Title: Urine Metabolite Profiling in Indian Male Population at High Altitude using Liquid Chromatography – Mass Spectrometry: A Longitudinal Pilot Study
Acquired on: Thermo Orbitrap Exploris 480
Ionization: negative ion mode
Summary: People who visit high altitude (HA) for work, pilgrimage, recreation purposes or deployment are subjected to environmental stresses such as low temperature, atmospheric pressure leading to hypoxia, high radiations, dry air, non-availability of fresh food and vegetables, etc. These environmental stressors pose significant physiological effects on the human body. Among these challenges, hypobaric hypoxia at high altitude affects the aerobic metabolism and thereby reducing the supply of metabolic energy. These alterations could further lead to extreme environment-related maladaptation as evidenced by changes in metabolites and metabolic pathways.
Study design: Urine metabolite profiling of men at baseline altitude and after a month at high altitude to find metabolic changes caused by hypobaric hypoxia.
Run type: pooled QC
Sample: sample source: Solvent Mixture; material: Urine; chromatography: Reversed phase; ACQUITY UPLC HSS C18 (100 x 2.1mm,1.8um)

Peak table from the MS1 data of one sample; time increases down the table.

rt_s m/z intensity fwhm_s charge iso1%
207 150.0555 4.2e7 14 1 9
208 233.0113 2.3e7 12 1 7
209 309.9685 4.1e7 13 1 8
210 461.0311 8.8e7 14 1 18
215 746.1264 3.6e7 6 1 32
215 284.0877 2.5e7 5 1 13
218 178.0503 3.2e7 12 - -
219 274.0016 4.7e7 14 1 11
220 225.0872 4.5e7 6 1 10
220 153.0188 2.0e7 4 1 9
221 411.1076 2.4e7 4 1 17
222 253.0820 4.4e7 6 1 12
222 249.0619 2.0e7 5 1 14
223 188.9856 4.3e8 19 - -
223 218.9960 1.8e8 12 1 8
223 315.0710 2.2e7 7 1 16
225 218.1025 7.8e7 5 1 10
225 214.0713 2.2e7 6 1 9
226 189.9889 2.9e7 20 1 14
228 279.0975 1.3e8 6 1 15
228 559.2023 2.4e7 5 1 29
229 195.0515 4.1e7 3 1 9
229 343.0656 4.1e7 8 1 16
233 100.0038 6.4e7 3 1 5
234 194.0451 4.0e8 5 1 10
234 204.9804 8.1e7 8 1 6
234 421.1699 2.9e7 6 1 20
234 620.2437 2.1e7 5 1 32
235 100.0038 8.7e7 4 1 4
236 551.1499 4.7e7 4 1 25
237 356.0972 2.3e8 4 1 17
237 713.2021 4.7e7 4 1 35
239 285.1445 5.2e7 4 1 14
241 373.1125 7.6e7 5 1 16
241 349.0155 3.0e7 5 1 13
242 216.9804 2.2e8 8 1 8
243 238.9680 3.9e7 5 1 7
243 227.1028 3.5e7 5 1 10
244 274.0380 2.6e7 5 1 12
245 249.0064 1.2e8 4 1 9
246 303.0710 1.3e8 6 1 13
246 310.1145 8.6e7 4 1 11
246 668.2034 2.1e7 4 1 26
247 357.0813 2.7e8 5 1 16
247 233.0116 1.3e8 6 1 9
247 261.0064 5.8e7 6 1 9
247 715.1701 4.1e7 4 1 33
247 307.0481 2.3e7 5 1 10
248 158.0817 3.0e7 5 1 7
249 189.0761 7.0e7 4 1 9
249 277.0376 3.4e7 5 1 12
250 382.0988 1.4e8 4 1 16
250 187.0605 3.9e7 4 1 9
252 156.0661 3.7e7 4 1 8
252 231.0864 2.9e7 5 1 15
253 227.9963 1.2e8 4 1 8
253 145.0502 7.7e7 6 1 7
253 371.0968 3.3e7 4 1 14
253 217.1072 2.1e7 4 1 11
254 260.0224 5.0e8 5 1 10
255 277.0012 4.5e7 6 1 10
256 246.9908 4.2e8 6 1 10
256 194.0451 2.5e8 6 1 11
256 262.9856 1.9e8 5 1 9
256 389.0975 9.4e7 4 1 19
256 150.0556 2.6e7 4 - -
256 188.9856 2.5e7 6 - -
257 278.0693 2.8e8 5 1 12
257 375.1281 3.6e7 6 1 20
259 195.0516 2.6e8 5 1 8
259 253.1184 3.7e7 4 1 14
259 211.0604 3.6e7 5 1 12
260 178.0503 3.1e7 4 - -
261 369.0495 2.5e7 4 1 12
262 242.0119 2.9e7 5 1 9
262 158.0817 2.8e7 6 1 9
262 302.1346 2.2e7 6 1 14
263 476.1324 2.6e7 4 1 20
265 172.9907 1.4e9 8 1 0
265 173.9940 9.3e7 10 1 3
265 343.0656 8.8e7 5 1 15
265 307.1023 5.0e7 5 1 14
266 246.9908 1.7e8 6 1 9
266 324.0712 8.7e7 4 1 15
266 456.0444 5.4e7 6 1 14
266 187.0604 2.3e7 4 1 12
266 227.1028 2.3e7 4 1 9
266 505.0572 2.2e7 5 1 20
267 282.0464 9.6e7 5 1 9
267 181.0499 4.9e7 5 1 8
267 172.9939 2.3e7 8 1 10
268 232.9752 3.4e7 8 1 8
268 283.1288 3.3e7 6 1 16
269 157.0500 1.6e8 4 1 7
269 158.0816 2.4e7 5 - -
270 339.0641 2.5e7 5 1 14
270 873.3434 2.2e7 4 1 36
271 261.0064 6.9e8 5 1 10
271 523.0201 3.6e7 4 1 20
271 229.1185 3.3e7 5 1 13
272 242.0119 4.5e7 5 1 9
272 259.1290 2.1e7 5 - -
273 230.9959 1.5e8 6 1 10
273 274.0380 1.3e8 5 1 12
273 324.0713 8.6e7 4 1 15
274 181.0499 7.9e7 4 1 10
274 224.0556 7.3e7 4 1 12
274 246.0068 5.5e7 6 1 9
274 370.0764 4.0e7 5 1 17
275 216.9804 5.4e7 5 1 6
275 561.1374 4.5e7 4 1 22
275 178.0503 3.0e7 4 - -
275 121.0292 2.5e7 5 1 7
275 531.1269 2.1e7 4 1 22
276 299.1237 6.2e8 4 1 15
276 599.2547 4.5e7 4 1 27
276 187.0604 4.0e7 5 1 9
276 473.1216 3.7e7 5 1 20
276 231.9912 3.7e7 5 1 8
276 143.0709 3.6e7 5 1 8
277 354.0815 2.2e7 5 1 19
278 342.0815 2.5e7 4 1 15
279 285.1445 1.2e8 5 1 14
279 357.0812 3.8e7 4 1 16
279 178.0502 3.6e7 4 - -
279 222.0762 3.0e7 4 1 12
279 270.0067 2.6e7 5 1 10
280 227.9963 2.8e7 8 1 11
281 249.0064 2.6e7 6 1 8
282 218.9960 6.7e8 8 1 8
283 748.1556 3.5e7 5 1 35
283 256.1180 2.6e7 4 1 12
283 228.0868 2.1e7 5 1 10
284 230.9959 3.9e7 7 1 9
285 230.0119 1.4e8 5 1 9
285 181.0499 3.3e7 4 1 9
286 261.0063 1.9e8 6 1 10
286 119.0169 2.2e7 4 - -
287 248.0588 9.1e8 4 1 10
287 128.0350 7.9e7 6 1 5
287 162.0224 4.9e7 6 1 5
288 291.0169 2.5e7 5 - -
290 175.0605 3.1e8 4 1 8
290 319.1022 2.3e8 4 1 15
290 153.0188 7.7e7 5 1 8
290 328.1502 6.5e7 4 1 16
290 338.0869 4.5e7 5 1 19
292 299.1237 4.6e7 4 1 14
292 371.0968 2.6e7 4 1 20
293 285.1445 1.2e8 4 1 14
294 258.9907 1.5e8 5 1 10
294 411.1253 7.2e7 4 1 17
294 242.0483 3.5e7 5 1 9
295 311.0695 2.6e8 5 1 15
295 182.0274 2.4e8 5 1 8
295 623.1462 1.5e8 4 1 31
295 571.0675 6.1e7 4 1 25
295 723.2023 3.9e7 3 - -
295 269.0656 2.4e7 5 1 16
296 369.0811 7.6e7 5 1 15
296 681.1579 5.7e7 4 1 32
296 326.0868 2.5e7 5 1 14
297 515.0778 5.7e7 4 1 22
297 500.1113 2.4e7 4 - -
298 188.0346 9.1e7 5 1 13
298 144.0450 3.9e7 5 1 10
299 134.0607 4.6e7 3 - -
300 203.0011 4.9e8 7 1 7
300 305.0324 1.7e8 6 1 11
300 303.1437 2.3e7 4 1 16
301 230.9959 1.4e8 5 1 9
301 172.9907 2.6e7 6 - -
301 252.0867 2.6e7 4 - -
302 178.0502 3.6e9 6 1 10
302 134.0607 2.3e8 4 1 10
302 357.1077 1.2e8 4 1 17
302 247.0271 1.0e8 5 1 10
302 375.1280 7.3e7 4 1 17
302 243.0322 5.6e7 5 1 15
302 347.0968 5.5e7 5 1 19
302 293.0147 2.3e7 4 - -
303 379.0324 8.7e7 6 1 14
303 301.1281 2.9e7 5 1 17
304 275.9994 7.6e7 5 1 8
304 588.1370 2.2e7 6 1 21
304 213.0011 2.2e7 9 - -
305 212.0014 2.9e9 9 1 9
306 261.0064 2.6e8 6 1 10
306 233.0116 4.8e7 5 1 9
306 333.1179 4.8e7 4 1 18
306 546.1266 3.8e7 5 1 27
306 308.0764 2.1e7 7 1 19
307 330.0277 1.2e8 5 1 13
307 287.0220 4.8e7 6 1 12
307 188.0921 2.9e7 5 - -
307 341.0863 2.0e7 4 1 16
308 258.9907 4.8e7 6 1 11
309 516.1173 2.1e7 4 1 30
310 241.1184 2.0e8 5 1 12
310 454.1271 4.5e7 4 1 20
